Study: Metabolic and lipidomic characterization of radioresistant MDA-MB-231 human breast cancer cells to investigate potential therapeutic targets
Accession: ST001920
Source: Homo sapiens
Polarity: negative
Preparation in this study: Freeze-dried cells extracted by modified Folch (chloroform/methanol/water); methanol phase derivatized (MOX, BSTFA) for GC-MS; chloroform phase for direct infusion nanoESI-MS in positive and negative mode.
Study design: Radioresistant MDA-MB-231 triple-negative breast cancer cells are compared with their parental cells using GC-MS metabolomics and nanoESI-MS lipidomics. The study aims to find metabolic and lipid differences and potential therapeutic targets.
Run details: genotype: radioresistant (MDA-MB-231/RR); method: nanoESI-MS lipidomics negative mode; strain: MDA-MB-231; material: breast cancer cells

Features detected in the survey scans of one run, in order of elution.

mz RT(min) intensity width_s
631.0 0.34 4.5e3 4
614.6 0.34 4.5e3 6
630.9 0.34 4.3e3 15
719.5 0.34 4.2e3 4
626.3 0.34 3.6e3 8
636.1 0.34 3.0e3 1
548.1 0.34 2.9e3 19
1067.0 0.34 3.8e3 1
832.1 0.34 3.7e3 23
1061.0 0.34 3.4e3 3
721.8 0.34 2.9e3 2
594.8 0.35 4.5e3 3
577.0 0.35 3.8e3 7
832.5 0.35 3.6e3 7
1088.2 0.35 3.4e3 7
551.2 0.35 4.3e3 6
659.0 0.35 3.3e3 6
862.7 0.35 2.9e3 1
538.5 0.35 5.0e3 6
835.3 0.35 3.7e3 5
1068.2 0.35 3.6e3 10
1041.3 0.35 3.5e3 4
1066.1 0.35 3.3e3 2
1061.9 0.35 3.4e3 1
581.6 0.35 3.0e3 4
634.5 0.35 2.9e3 1
590.2 0.35 5.7e3 9
508.9 0.35 4.6e3 3
579.3 0.35 4.1e3 5
831.8 0.35 3.9e3 13
618.1 0.35 3.8e3 5
568.6 0.35 3.7e3 1
1042.7 0.35 3.4e3 2
720.7 0.35 2.9e3 2
610.8 0.36 7.1e3 9
567.1 0.36 6.0e3 7
615.0 0.36 3.8e3 6
1062.5 0.36 3.7e3 4
598.5 0.36 3.4e3 4
575.6 0.36 3.2e3 1
834.4 0.36 3.1e3 2
623.0 0.36 3.1e3 2
1086.9 0.36 3.1e3 5
604.9 0.36 3.0e3 6
1064.2 0.36 2.9e3 4
558.9 0.36 7.2e3 18
608.1 0.36 6.6e3 5
582.4 0.36 6.5e3 7
552.2 0.36 3.9e3 6
577.3 0.36 4.7e3 4
576.0 0.36 4.6e3 10
749.4 0.36 3.5e3 5
631.4 0.36 3.4e3 8
693.6 0.36 3.2e3 1
861.6 0.36 3.1e3 4
549.0 0.36 3.0e3 10
747.3 0.36 5.7e3 2
886.6 0.36 5.5e3 6
639.9 0.36 4.3e3 6
632.4 0.36 3.8e3 2
1086.2 0.36 3.3e3 5
812.4 0.36 2.9e3 4
1055.4 0.36 2.9e3 2
818.4 0.37 6.4e3 3
887.7 0.37 5.2e3 1
550.2 0.37 4.9e3 10
864.5 0.37 3.7e3 6
512.2 0.37 2.9e3 4
580.3 0.37 6.3e3 5
534.4 0.37 5.4e3 3
750.6 0.37 4.4e3 6
863.7 0.37 4.1e3 5
791.4 0.37 3.6e3 6
624.1 0.37 3.4e3 5
837.5 0.37 3.1e3 2
583.6 0.37 5.9e3 8
550.5 0.37 4.3e3 1
792.5 0.37 3.8e3 4
575.6 0.37 3.6e3 2
567.7 0.37 3.5e3 2
776.6 0.37 3.4e3 7
750.7 0.37 3.4e3 1
1059.4 0.37 2.9e3 4
1083.8 0.37 2.9e3 2
810.0 0.37 4.7e3 9
806.5 0.37 4.3e3 4
1062.2 0.37 4.0e3 4
634.1 0.37 3.9e3 9
833.5 0.37 3.6e3 5
721.5 0.37 3.5e3 4
837.7 0.37 3.4e3 3
820.4 0.37 2.8e3 4
536.5 0.37 6.6e3 2
587.6 0.37 4.9e3 3
606.2 0.37 4.5e3 5
719.8 0.37 3.7e3 1
510.7 0.37 3.3e3 2
600.8 0.37 2.9e3 7
592.2 0.38 6.1e3 2
747.8 0.38 5.7e3 1
